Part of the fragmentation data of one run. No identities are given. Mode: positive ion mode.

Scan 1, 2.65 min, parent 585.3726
102.0902: 43%
123.1176: 5%
184.1684: 6%
202.1059: 37%
203.1068: 5%
284.1833: 13%
302.1987: 10%
385.2713: 13%
402.2214: 6%
585.3739: 100%

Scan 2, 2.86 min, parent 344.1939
99.0427: 1%
123.1183: 3%
145.0487: 9%
156.1039: 1%
202.1079: 16%
259.1454: 1%
344.1945: 100%

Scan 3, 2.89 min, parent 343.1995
81.0714: 6%
102.0897: 6%
123.1167: 22%
143.0937: 17%
145.0487: 44%
146.0533: 6%
162.0729: 8%
202.1058: 100%
203.1135: 12%
228.1249: 9%

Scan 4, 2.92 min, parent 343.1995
81.0706: 11%
99.0441: 6%
102.0907: 9%
123.1164: 15%
124.1208: 5%
145.0495: 54%
162.0760: 4%
202.1070: 100%
203.1110: 14%
228.1238: 6%

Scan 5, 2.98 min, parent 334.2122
86.0587: 8%
98.0603: 12%
124.0754: 57%
125.0775: 5%
136.1121: 4%
164.1065: 100%
165.1083: 8%
202.1081: 5%
209.1264: 6%
249.1575: 7%

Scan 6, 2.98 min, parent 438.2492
84.0814: 47%
110.0714: 100%
120.0790: 55%
129.1025: 31%
136.0749: 54%

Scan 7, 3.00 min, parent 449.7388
103.0531: 8%
120.0801: 100%
121.0833: 9%
147.1109: 8%
181.0956: 8%
191.1184: 13%
219.1159: 7%
349.2049: 8%
446.2622: 15%
447.2611: 7%

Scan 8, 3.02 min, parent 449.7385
103.0559: 9%
120.0804: 100%
121.0841: 12%
129.1003: 19%
181.0969: 17%
191.1174: 10%
207.1133: 9%
248.1593: 13%
446.2610: 14%
447.1942: 11%

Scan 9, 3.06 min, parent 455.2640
110.0656: 2%
120.0789: 5%
129.1012: 2%
155.0701: 2%
156.0767: 2%
245.1254: 2%
455.2629: 100%

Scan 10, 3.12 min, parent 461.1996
110.0718: 2%
129.1025: 1%
130.0502: 1%
459.1842: 17%
461.2007: 100%

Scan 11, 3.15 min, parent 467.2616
86.0968: 7%
129.1025: 7%
136.0742: 4%
202.1126: 6%
236.0706: 4%
356.2000: 4%
382.2084: 13%
383.2035: 7%
467.2625: 100%

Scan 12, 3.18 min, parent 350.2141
81.0723: 10%
84.0829: 11%
99.0445: 12%
123.1188: 29%
143.0967: 11%
145.0521: 51%
159.0672: 16%
202.1108: 100%
203.1152: 10%
216.1276: 26%

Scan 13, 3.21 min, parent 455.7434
84.0480: 18%
84.0839: 15%
110.0748: 100%
120.0843: 45%
129.1054: 16%
136.0810: 94%
147.1181: 22%
166.0670: 23%
235.1281: 31%
237.1302: 41%

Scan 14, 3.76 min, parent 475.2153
102.0917: 31%
123.1159: 11%
128.1055: 3%
175.0290: 4%
202.1066: 4%
403.1937: 13%
404.2036: 4%
473.2873: 18%
475.2154: 100%

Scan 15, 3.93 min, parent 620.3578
129.1050: 9%
136.0762: 14%
393.9738: 15%
415.9765: 15%
455.9943: 14%
476.0026: 22%
477.9963: 33%
540.0132: 100%
541.0207: 8%
558.0222: 21%

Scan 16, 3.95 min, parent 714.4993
84.0839: 25%
86.0988: 39%
102.0565: 17%
104.0556: 23%
120.0835: 18%
129.1052: 100%
136.0792: 27%
187.1480: 25%
197.1330: 16%
260.1124: 36%

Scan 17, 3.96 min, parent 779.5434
86.0982: 36%
120.0831: 30%
129.1048: 100%
136.0790: 31%
187.1483: 46%
215.1426: 30%
260.1124: 72%
373.2018: 28%
725.9467: 29%
726.4464: 34%

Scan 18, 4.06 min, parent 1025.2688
120.0809: 19%
171.1135: 12%
185.1625: 12%
199.1055: 17%
221.1149: 9%
300.1544: 10%
318.1669: 100%
319.1676: 15%
465.2370: 15%
1025.2714: 10%

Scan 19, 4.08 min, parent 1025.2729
86.0958: 12%
120.0802: 32%
171.1119: 11%
185.1672: 19%
199.1072: 19%
221.1109: 17%
300.1589: 11%
318.1678: 100%
319.1721: 15%
465.2407: 14%

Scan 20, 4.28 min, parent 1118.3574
110.0715: 11%
129.1022: 17%
159.0932: 10%
166.0614: 33%
209.1393: 19%
220.1089: 29%
237.1364: 100%
238.1410: 16%
350.2204: 47%
1118.3555: 93%

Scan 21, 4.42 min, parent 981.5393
136.0764: 10%
155.0721: 5%
159.0934: 6%
166.0607: 6%
237.1348: 18%
302.1521: 100%
303.1556: 19%
350.2181: 6%
465.2143: 18%
466.2201: 6%

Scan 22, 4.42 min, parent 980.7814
129.1017: 9%
136.0765: 17%
155.0735: 8%
166.0627: 6%
220.1062: 8%
237.1353: 19%
302.1508: 100%
303.1561: 22%
350.2204: 7%
465.2166: 22%

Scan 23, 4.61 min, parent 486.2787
202.1049: 8%
428.8380: 7%
446.8689: 7%
484.2611: 16%
486.2752: 100%

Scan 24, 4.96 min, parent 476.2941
202.1077: 5%
250.1800: 10%
474.2736: 6%
476.2933: 100%

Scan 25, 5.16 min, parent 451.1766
202.1126: 5%
451.1772: 100%

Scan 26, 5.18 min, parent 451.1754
133.0659: 4%
451.1768: 100%

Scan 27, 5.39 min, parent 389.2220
389.2224: 100%

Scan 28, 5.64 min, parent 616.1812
498.1537: 1%
540.0129: 1%
555.1695: 2%
556.1753: 1%
557.1678: 25%
558.1715: 8%
559.1761: 2%
614.1838: 9%
616.1824: 100%

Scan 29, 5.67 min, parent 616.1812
498.1562: 1%
543.1489: 1%
555.1737: 3%
557.1677: 32%
558.1713: 13%
559.1705: 2%
614.1861: 7%
616.1821: 100%

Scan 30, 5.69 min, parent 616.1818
498.1553: 1%
555.1685: 2%
556.1746: 1%
557.1675: 33%
558.1710: 14%
559.1744: 2%
614.1852: 7%
616.1819: 100%

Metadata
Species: Mus musculus
Instrument: impact
Preparation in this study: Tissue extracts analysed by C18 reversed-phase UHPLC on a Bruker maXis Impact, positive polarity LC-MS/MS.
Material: cervix
Method: C18 RP-UHPLC positive maXis Impact
Accession: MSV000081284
